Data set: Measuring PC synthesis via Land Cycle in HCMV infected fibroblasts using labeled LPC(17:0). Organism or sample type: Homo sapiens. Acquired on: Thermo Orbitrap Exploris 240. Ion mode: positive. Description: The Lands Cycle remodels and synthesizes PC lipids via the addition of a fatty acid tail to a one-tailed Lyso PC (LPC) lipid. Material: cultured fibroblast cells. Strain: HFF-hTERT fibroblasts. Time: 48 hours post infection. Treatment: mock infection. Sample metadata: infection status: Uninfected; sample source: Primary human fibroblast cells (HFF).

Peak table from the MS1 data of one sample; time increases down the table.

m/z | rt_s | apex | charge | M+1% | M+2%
970.7845 | 697 | 1.4e5 | 1 | 70 | -
685.5313 | 697 | 7.2e4 | - | - | -
1054.8782 | 697 | 7.1e4 | 1 | 67 | -
706.6491 | 697 | 5.8e4 | - | - | -
748.6957 | 698 | 3.0e5 | 1 | 57 | -
750.5425 | 698 | 6.8e4 | - | - | -
521.3666 | 698 | 5.9e4 | - | - | -
839.7086 | 698 | 9.8e4 | - | - | -
894.8478 | 699 | 1.1e5 | 1 | 55 | -
893.6980 | 700 | 4.0e5 | 1 | 75 | 14
834.7533 | 700 | 3.4e5 | 1 | 71 | -
811.7573 | 700 | 1.5e5 | 1 | 37 | -
908.7686 | 700 | 8.1e4 | - | - | -
462.1465 | 700 | 6.3e4 | - | - | -
858.7530 | 700 | 5.7e4 | - | - | -
942.8473 | 701 | 6.6e5 | 1 | 62 | 29
801.6931 | 701 | 4.1e5 | 1 | 54 | -
914.8156 | 701 | 3.9e5 | 1 | 83 | -
866.8157 | 701 | 2.8e5 | 1 | 54 | -
918.8470 | 701 | 2.2e5 | 1 | 72 | -
838.7843 | 701 | 2.0e5 | 1 | 50 | -
928.8312 | 701 | 1.7e5 | 1 | 72 | -
946.7847 | 701 | 1.2e5 | 1 | 78 | -
817.6668 | 701 | 8.2e4 | - | - | -
734.6803 | 701 | 6.5e4 | - | - | -
702.6176 | 702 | 1.1e5 | - | - | -
703.6215 | 702 | 9.0e4 | - | - | -
707.5734 | 702 | 8.4e4 | - | - | -
635.5159 | 702 | 7.9e4 | - | - | -
1030.8793 | 702 | 6.9e4 | 1 | 71 | -
698.6801 | 702 | 4.4e5 | 1 | 60 | 14
1216.0948 | 702 | 3.0e5 | 1 | 111 | 47
614.5865 | 702 | 2.1e5 | 1 | 59 | -
996.7999 | 702 | 7.6e4 | - | - | -
741.6284 | 703 | 6.3e5 | 1 | 67 | 19
697.5913 | 703 | 4.1e5 | 1 | 48 | -
770.6798 | 703 | 4.1e5 | 1 | 69 | -
1316.1270 | 703 | 3.9e5 | 1 | 112 | 64
728.6334 | 703 | 2.0e5 | 1 | 68 | -
1312.1755 | 703 | 1.5e5 | - | - | -
900.8361 | 703 | 9.1e4 | - | - | -
490.3163 | 703 | 6.5e4 | - | - | -
1411.2025 | 704 | 5.0e5 | 1 | 120 | 73
796.6956 | 704 | 4.1e5 | 1 | 58 | -
1416.1580 | 704 | 3.7e5 | 1 | 132 | 62
787.5603 | 704 | 2.0e5 | 1 | 57 | -
1109.8498 | 704 | 1.6e5 | 1 | 55 | -
770.6431 | 704 | 1.5e5 | - | - | -
804.5499 | 704 | 1.3e5 | - | - | -
884.7687 | 704 | 1.0e5 | 1 | 63 | -
1104.8943 | 704 | 9.4e4 | - | - | -
467.1651 | 704 | 8.5e4 | - | - | -
777.5310 | 704 | 7.7e4 | - | - | -
442.2951 | 704 | 7.0e4 | - | - | -
835.2377 | 704 | 5.7e4 | - | - | -
394.1779 | 704 | 5.7e4 | - | - | -
660.5922 | 704 | 5.3e4 | - | - | -
409.1621 | 705 | 9.8e4 | - | - | -
299.0615 | 705 | 7.2e4 | - | - | -
228.9656 | 705 | 6.0e4 | - | - | -
962.7011 | 705 | 5.2e4 | - | - | -
1049.8348 | 705 | 5.2e4 | - | - | -
878.8155 | 706 | 1.4e5 | - | - | -
720.4099 | 706 | 7.1e4 | - | - | -
420.2462 | 706 | 6.1e4 | - | - | -
919.7133 | 707 | 5.1e5 | 1 | 49 | 21
940.8315 | 707 | 5.1e5 | 1 | 73 | -
892.8312 | 707 | 4.9e5 | 1 | 62 | -
925.7945 | 707 | 3.7e5 | 1 | 54 | 17
843.6821 | 707 | 1.7e5 | 1 | 58 | -
1342.1421 | 707 | 1.5e5 | 1 | 83 | -
536.1652 | 707 | 9.5e4 | - | - | -
971.7274 | 707 | 9.0e4 | - | - | -
912.7996 | 707 | 6.2e4 | - | - | -
864.7998 | 707 | 2.7e5 | 1 | 70 | -
860.7685 | 707 | 2.5e5 | 1 | 68 | -
964.7374 | 707 | 1.6e5 | 1 | 62 | -
1572.4288 | 707 | 1.2e5 | 1 | 138 | -
507.3655 | 707 | 7.7e4 | - | - | -
918.7015 | 707 | 6.3e4 | - | - | -
1527.3112 | 707 | 6.0e4 | - | - | -
529.4138 | 707 | 5.7e4 | - | - | -
661.5315 | 708 | 5.6e5 | 1 | 49 | 11
710.6802 | 708 | 4.5e5 | 1 | 56 | 17
682.6490 | 708 | 3.5e5 | 1 | 53 | -
713.5441 | 708 | 1.3e5 | - | - | -
696.6644 | 708 | 1.2e5 | - | - | -
667.6131 | 708 | 1.1e5 | - | - | -
722.6802 | 708 | 1.0e5 | - | - | -
1451.2820 | 708 | 7.4e4 | - | - | -
730.5351 | 708 | 7.2e4 | - | - | -
948.8345 | 708 | 6.9e4 | 1 | 81 | -
879.8345 | 708 | 6.2e4 | - | - | -
587.4557 | 708 | 5.4e4 | - | - | -
551.3559 | 708 | 5.0e4 | - | - | -
1263.1714 | 709 | 6.4e5 | 1 | 108 | 53
926.8516 | 709 | 3.1e5 | 1 | 81 | 17
1318.1430 | 709 | 2.8e5 | 1 | 96 | 47
1035.8338 | 709 | 1.2e5 | 1 | 87 | -
1027.9728 | 709 | 1.2e5 | 1 | 78 | -
